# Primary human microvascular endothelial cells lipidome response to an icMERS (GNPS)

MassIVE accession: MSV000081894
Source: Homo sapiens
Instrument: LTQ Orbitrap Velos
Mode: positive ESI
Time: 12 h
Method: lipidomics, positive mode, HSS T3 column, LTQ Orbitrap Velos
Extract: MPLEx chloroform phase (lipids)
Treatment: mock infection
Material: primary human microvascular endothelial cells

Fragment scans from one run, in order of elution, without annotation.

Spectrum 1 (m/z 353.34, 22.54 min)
strong (>30%): 95.085 97.101 109.101 111.116 123.117 137.132 149.132 151.148 191.179 353.339
medium (5-30%): 125.132 127.111 165.163 193.195

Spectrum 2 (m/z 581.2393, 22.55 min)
strong (>30%): 337.023 393.086 525.180 581.242
medium (5-30%): 147.117 239.047 469.117 526.183
weak (<5%): 295.109 394.089

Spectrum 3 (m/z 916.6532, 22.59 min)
strong (>30%): 309.278
medium (5-30%): 133.086

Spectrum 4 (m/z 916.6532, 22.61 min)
strong (>30%): 309.281 899.639
medium (5-30%): 353.280 441.297 637.341 856.669
weak (<5%): 855.749

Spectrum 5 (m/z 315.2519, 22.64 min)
strong (>30%): 99.098 101.034 199.102
medium (5-30%): 57.013 217.131 231.168 297.301
weak (<5%): 241.305 259.288 296.286

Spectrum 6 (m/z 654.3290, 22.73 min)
strong (>30%): 581.241 637.304
medium (5-30%): 393.086 469.108 525.180
weak (<5%): 135.081 267.086 304.074 337.012 511.590

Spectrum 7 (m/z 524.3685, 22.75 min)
strong (>30%): 469.168 506.428
medium (5-30%): 184.107

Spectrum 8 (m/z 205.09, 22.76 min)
strong (>30%): 135.121 149.057
medium (5-30%): 95.130 177.211 187.193

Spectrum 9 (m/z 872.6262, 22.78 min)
strong (>30%): 309.270 855.690
medium (5-30%): 812.668 855.075
weak (<5%): 353.224 441.257

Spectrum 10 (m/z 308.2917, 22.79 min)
strong (>30%): 291.247
medium (5-30%): 83.114 97.111 109.099 111.086 123.102 137.126 151.115 165.173 193.188 207.120 251.219 253.244 273.281

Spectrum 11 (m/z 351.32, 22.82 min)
strong (>30%): 239.230 333.335
medium (5-30%): 109.134 127.066 151.137 293.304
weak (<5%): 295.293

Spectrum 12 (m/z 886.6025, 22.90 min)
strong (>30%): 283.246 869.628
medium (5-30%): 868.933
weak (<5%): 587.329

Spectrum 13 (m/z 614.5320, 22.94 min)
strong (>30%): 502.455
medium (5-30%): 460.456 475.454 501.539 596.544
weak (<5%): 140.104 503.518 597.471 599.543

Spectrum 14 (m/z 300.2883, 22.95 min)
strong (>30%): 283.262 300.289
medium (5-30%): 95.085 109.101 123.116 239.236 282.278
weak (<5%): 97.101 270.279 272.293

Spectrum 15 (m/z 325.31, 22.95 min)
strong (>30%): 109.101 123.116 137.132 151.148 307.299 325.307
medium (5-30%): 95.085 97.101 111.116 149.132 163.148 165.163 191.179 307.262

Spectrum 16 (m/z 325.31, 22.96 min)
strong (>30%): 289.322 307.312
medium (5-30%): 99.115 111.133 123.135 137.132 151.173 165.199 179.225 191.191 193.224
weak (<5%): 95.132 125.147 251.197

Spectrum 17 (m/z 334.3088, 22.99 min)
strong (>30%): 95.085 180.174 334.309
medium (5-30%): 109.101 123.117 124.112 127.111 141.127 155.143 166.158 208.169 236.200 306.315 316.299

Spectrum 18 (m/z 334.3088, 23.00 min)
strong (>30%): 208.184 316.312
medium (5-30%): 123.093 127.127 141.142 180.196 194.194 218.207
weak (<5%): 168.191 192.172 246.206 248.240 260.283 317.112

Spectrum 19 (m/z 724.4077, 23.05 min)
strong (>30%): 309.307 706.732 707.552 715.704
medium (5-30%): 283.332 299.705 445.451 615.576 638.420 648.741 661.534 686.973 689.531 705.913

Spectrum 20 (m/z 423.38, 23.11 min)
strong (>30%): 405.371
medium (5-30%): 95.085 97.101 109.101 111.116 123.116 137.132 140.143 149.132 151.148 163.148 165.163 191.179 387.361

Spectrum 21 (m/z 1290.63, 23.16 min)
strong (>30%): 309.046 353.384 725.816 932.672 960.584 992.554 1060.706 1119.546 1152.449 1156.555 1206.050 1217.887 1260.672 1273.517

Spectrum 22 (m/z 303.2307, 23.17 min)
strong (>30%): 201.127 303.231
medium (5-30%): 149.059 173.096 177.090 219.137
weak (<5%): 135.080 191.106

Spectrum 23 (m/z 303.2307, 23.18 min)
strong (>30%): 201.119
medium (5-30%): 135.101 149.066 177.126 191.158 217.236 219.118 233.199 247.115 285.228
weak (<5%): 107.064 205.241 229.082 245.244

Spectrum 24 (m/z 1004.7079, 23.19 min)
strong (>30%): 309.264 987.661
medium (5-30%): 353.291 441.263
weak (<5%): 335.263 679.406 943.697

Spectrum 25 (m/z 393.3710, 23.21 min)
strong (>30%): 337.066 375.336 376.271
medium (5-30%): 109.087 123.050 151.113 191.180 193.160 233.222 357.351
weak (<5%): 95.092 165.130 251.156 347.336

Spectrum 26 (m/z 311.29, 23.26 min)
strong (>30%): 275.294 293.271
medium (5-30%): 95.107 97.127 109.092 111.113 123.104 125.156 137.121 149.116 151.154 165.133 167.143 191.177

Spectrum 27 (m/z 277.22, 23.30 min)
strong (>30%): 151.137 193.099 259.162
medium (5-30%): 109.088 111.104 123.162 135.065 137.118 165.142 175.107 179.193 203.110 207.143 221.092

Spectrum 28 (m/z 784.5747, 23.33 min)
strong (>30%): 309.255 767.590
medium (5-30%): 766.989
weak (<5%): 353.230 441.235 724.546

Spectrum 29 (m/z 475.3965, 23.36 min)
strong (>30%): 363.292 419.222
medium (5-30%): 321.282 403.400 457.383 460.398
weak (<5%): 209.169

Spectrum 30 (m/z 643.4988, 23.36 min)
strong (>30%): 445.315 475.312 531.374 557.439 643.499
medium (5-30%): 140.107 377.253 378.260 489.378 490.384 501.378 529.445 587.437
weak (<5%): 516.353
